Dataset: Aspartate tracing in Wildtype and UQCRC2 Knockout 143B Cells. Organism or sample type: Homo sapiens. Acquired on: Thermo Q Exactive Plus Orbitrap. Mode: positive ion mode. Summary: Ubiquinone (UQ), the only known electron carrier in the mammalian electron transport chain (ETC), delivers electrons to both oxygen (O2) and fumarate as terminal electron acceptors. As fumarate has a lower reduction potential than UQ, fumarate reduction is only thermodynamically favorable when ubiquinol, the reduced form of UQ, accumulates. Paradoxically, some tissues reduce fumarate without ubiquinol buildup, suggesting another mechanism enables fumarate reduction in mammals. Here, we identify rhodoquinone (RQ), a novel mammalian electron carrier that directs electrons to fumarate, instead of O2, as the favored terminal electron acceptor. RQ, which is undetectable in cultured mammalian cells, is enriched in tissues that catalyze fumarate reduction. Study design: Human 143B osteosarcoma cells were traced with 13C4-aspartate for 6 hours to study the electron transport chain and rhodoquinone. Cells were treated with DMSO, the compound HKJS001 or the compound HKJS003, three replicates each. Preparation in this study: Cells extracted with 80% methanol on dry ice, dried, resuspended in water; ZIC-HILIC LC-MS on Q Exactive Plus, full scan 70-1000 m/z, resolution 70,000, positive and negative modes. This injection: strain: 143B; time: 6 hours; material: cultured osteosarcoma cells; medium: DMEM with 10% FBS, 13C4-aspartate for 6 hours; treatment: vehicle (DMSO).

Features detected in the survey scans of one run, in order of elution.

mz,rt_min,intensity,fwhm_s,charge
164.136,3.80,3.7e4,25,-
255.231,3.80,3.5e4,19,-
171.078,3.83,6.1e4,19,-
832.238,3.83,3.0e4,10,-
272.078,3.85,9.8e4,22,-
84.045,3.85,4.0e4,31,-
174.149,3.85,3.0e4,12,-
145.985,3.88,1.4e5,15,-
229.154,3.88,6.6e4,38,-
193.095,3.88,5.1e4,47,-
273.070,3.88,4.0e4,12,-
178.159,3.88,3.3e4,10,-
216.123,3.88,3.0e4,12,-
124.039,3.90,1.7e5,19,-
168.065,3.90,1.5e5,20,-
88.079,3.90,6.8e4,22,-
204.138,3.90,5.0e4,125,-
192.102,3.90,4.1e4,7,-
141.983,3.90,4.0e4,22,-
304.175,3.90,3.1e4,16,-
528.409,3.90,2.9e4,16,-
223.096,3.90,2.9e4,16,-
203.121,3.93,1.5e5,7,-
256.169,3.93,1.2e5,6,-
290.074,3.93,1.1e5,15,-
105.954,3.93,9.9e4,22,-
225.138,3.93,8.7e4,23,-
209.107,3.93,7.3e4,41,-
161.107,3.93,5.4e4,26,-
138.055,3.93,5.2e4,115,-
137.071,3.93,4.8e4,83,-
196.118,3.93,4.0e4,64,-
137.107,3.93,3.8e4,54,-
177.127,3.93,3.7e4,17,-
95.049,3.93,3.7e4,26,-
150.055,3.95,2.1e5,20,-
228.268,3.95,6.7e4,86,-
136.076,3.97,4.6e4,64,-
358.233,3.97,3.4e4,12,-
74.099,4.00,1.3e5,16,-
